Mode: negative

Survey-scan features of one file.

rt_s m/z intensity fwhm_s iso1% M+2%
200 496.112 9.3e2 3 - -
200 573.070 2.7e2 3 - -
200 618.991 2.1e2 4 - -
200 430.105 1.9e2 3 - -
200 613.991 1.7e2 4 25 -
200 654.158 9.9e1 8 - -
200 495.498 6.8e1 4 - -
201 493.105 3.4e4 5 - -
201 494.104 3.2e4 3 - -
201 940.166 9.1e2 3 39 34
201 259.013 9.4e1 4 - -
201 637.999 5.9e1 4 - -
202 996.087 2.7e2 5 - -
202 448.401 1.3e2 3 - -
202 449.698 3.4e1 7 - -
203 448.058 2.2e3 4 - -
203 449.051 1.6e3 4 36 16
203 645.984 4.1e1 6 - -
204 223.061 1.9e2 3 - -
206 771.197 1.0e2 3 - -
206 156.895 3.8e1 16 - -
207 248.939 3.6e1 18 - -
207 146.898 3.2e1 22 - -
207 158.892 2.8e1 24 - -
211 771.198 9.7e1 4 - -
211 819.174 6.3e1 4 - -
211 624.144 5.4e1 4 - -
212 755.202 3.0e4 4 35 6
212 811.125 6.6e2 4 - -
212 883.091 5.0e2 3 - -
212 857.132 4.3e2 6 - -
212 881.087 3.6e2 4 - -
212 880.085 3.2e2 3 - -
212 813.125 2.9e2 4 - -
212 877.090 2.4e2 3 - -
212 859.132 2.2e2 5 - -
212 607.130 2.0e2 6 38 -
212 899.097 1.4e2 4 64 -
212 903.098 8.7e1 5 - -
212 810.127 7.0e1 3 - -
212 770.190 5.3e1 3 - -
212 895.086 5.1e1 5 - -
213 885.098 7.1e1 5 - -
214 709.070 1.5e2 3 - -
214 712.073 1.3e2 3 - -
214 754.044 1.1e2 3 - -
215 609.144 3.6e3 4 46 15
216 721.075 2.8e2 4 - -
217 161.892 4.4e1 15 - -
219 508.098 5.3e2 3 - -
219 164.893 4.1e1 23 - -
222 883.102 4.8e2 5 84 -
222 1133.307 1.2e2 7 - -
222 831.106 5.9e1 4 - -
222 753.181 3.6e1 4 - -
223 739.209 5.9e4 4 34 5
223 841.138 8.5e2 4 39 46
223 885.104 6.3e2 4 - -
223 775.190 5.8e2 4 - -
223 882.105 4.5e2 4 - -
223 838.138 3.0e2 4 - -
223 879.101 2.9e2 4 - -
223 865.091 2.1e2 5 - -
223 797.133 2.1e2 4 - -
223 743.232 2.0e2 4 - -
223 834.134 1.8e2 4 - -
223 861.095 1.5e2 4 47 -
223 792.131 1.4e2 4 - -
223 869.102 1.3e2 4 52 -
223 939.035 4.1e1 3 - -
223 178.842 2.7e1 8 - -
225 325.091 8.7e1 4 - -
225 583.201 4.1e1 4 - -
226 422.057 9.4e2 4 - -
229 658.294 8.4e1 5 - -
229 164.896 3.4e1 14 - -
230 551.171 7.4e1 4 - -
230 387.166 3.6e1 11 - -
232 593.149 1.9e3 4 34 -
232 164.893 3.8e1 24 - -
233 755.200 1.4e2 4 - -
236 385.113 1.7e2 3 - -
238 609.145 3.3e4 3 27 -
238 1219.296 1.6e4 4 - -
238 693.112 9.9e2 4 - -
238 711.073 8.7e2 4 25 48
238 607.127 6.4e2 4 57 -
238 612.161 3.9e2 4 - -
238 755.038 3.5e2 3 44 -
238 709.073 2.7e2 4 38 -
238 708.068 2.4e2 4 - -
238 754.041 2.3e2 4 - -
238 752.042 2.2e2 4 - -
238 737.031 2.0e2 3 34 -
238 751.040 1.8e2 3 - -
238 736.034 1.3e2 4 - -
238 731.032 1.2e2 3 - -
238 812.987 1.1e2 7 - -
238 733.033 9.0e1 6 - -
238 810.980 7.4e1 4 - -
238 835.003 6.5e1 3 - -
238 777.030 3.8e1 4 - -
238 784.021 3.1e1 6 - -
238 806.952 2.7e1 5 - -
239 917.225 3.7e1 5 - -
242 739.207 9.4e1 5 - -
243 158.894 2.7e1 29 - -
244 579.133 2.2e3 4 35 -
244 755.201 2.4e2 6 40 -
244 755.024 1.4e2 4 - -
244 678.055 7.1e1 3 - -
244 722.044 6.4e1 3 - -
245 625.141 1.1e4 4 23 -
245 681.061 6.7e2 4 - -
245 683.060 3.2e2 4 31 -
245 753.020 3.1e2 6 - -
245 623.123 2.9e2 5 - -
245 751.022 2.2e2 6 74 -
245 628.150 2.0e2 4 - -
245 624.130 1.9e2 4 - -
245 727.071 1.5e2 8 - -
245 769.025 7.9e1 4 - -
245 717.027 5.8e1 5 - -
245 825.963 5.5e1 4 - -
245 767.024 4.8e1 3 - -
246 750.032 6.4e1 8 - -
247 785.216 4.0e1 11 - -
249 159.893 4.8e1 80 - -
249 146.900 3.0e1 21 - -
250 161.891 3.8e1 21 - -
250 250.943 2.7e1 12 - -
254 1330.217 4.8e1 4 - -
254 623.143 2.8e1 5 - -
255 593.149 5.1e4 6 27 -
255 402.087 1.2e3 3 20 -
255 593.739 7.3e2 5 - -
255 739.046 5.2e2 6 - -
255 737.044 4.0e2 6 - -
255 741.064 3.9e2 3 - -
255 1837.397 3.6e2 5 - -
255 736.046 3.5e2 6 - -
255 733.047 2.6e2 6 - -
255 447.091 2.0e2 6 - -
255 646.065 1.1e2 6 - -
255 594.903 9.3e1 7 - -
255 122.969 7.1e1 13 - -
255 747.039 3.1e1 9 - -
256 695.078 8.4e2 6 35 45
256 735.050 2.3e2 6 - -
256 597.167 1.1e2 5 - -
256 685.055 8.4e1 4 - -
257 1187.311 1.9e4 4 63 17
257 677.117 1.8e3 5 - -
257 1781.479 8.1e2 3 84 42
257 1243.233 5.7e2 5 60 49
257 1315.194 5.7e2 3 56 -
257 1312.199 3.7e2 3 128 -
257 693.078 3.6e2 6 - -
257 1240.224 2.9e2 5 - -
257 692.075 2.6e2 6 - -
257 445.078 2.6e2 4 - -
257 1311.197 2.3e2 3 - -
257 721.037 2.3e2 3 - -
257 1834.396 2.1e2 3 102 74
257 675.123 1.8e2 3 - -
257 719.037 1.7e2 6 - -
257 1310.206 1.7e2 5 - -
257 1318.206 1.5e2 3 - -
257 607.134 1.3e2 6 52 -
257 825.084 1.0e2 6 - -
257 656.145 8.2e1 6 - -
257 712.091 7.5e1 4 - -
257 1204.318 6.9e1 8 - -
257 801.000 5.7e1 8 - -
257 682.077 5.0e1 10 - -
257 818.020 4.1e1 6 - -
257 761.043 3.8e1 8 - -
258 1345.198 1.7e2 4 - -
259 624.171 4.0e3 4 - -
259 763.055 1.9e2 6 - -
260 623.158 4.6e3 7 - -
260 739.210 2.9e2 3 37 -
260 767.040 1.1e2 7 - -
261 757.043 2.2e2 4 - -
261 1203.310 1.3e2 5 - -
262 609.144 2.9e4 4 - -
262 610.155 4.3e3 4 - -
262 755.035 4.7e2 6 - -
262 1221.310 4.0e2 3 - -
262 753.035 4.0e2 6 - -
262 711.072 3.9e2 4 30 45
262 402.089 3.3e2 3 - -
262 752.036 3.1e2 5 - -
262 709.069 2.6e2 4 - -
262 749.037 2.6e2 5 - -
262 563.144 1.4e2 7 - -
262 736.026 1.4e2 4 - -
262 671.098 1.3e2 4 - -
262 739.033 1.3e2 5 - -
262 810.984 1.2e2 4 - -
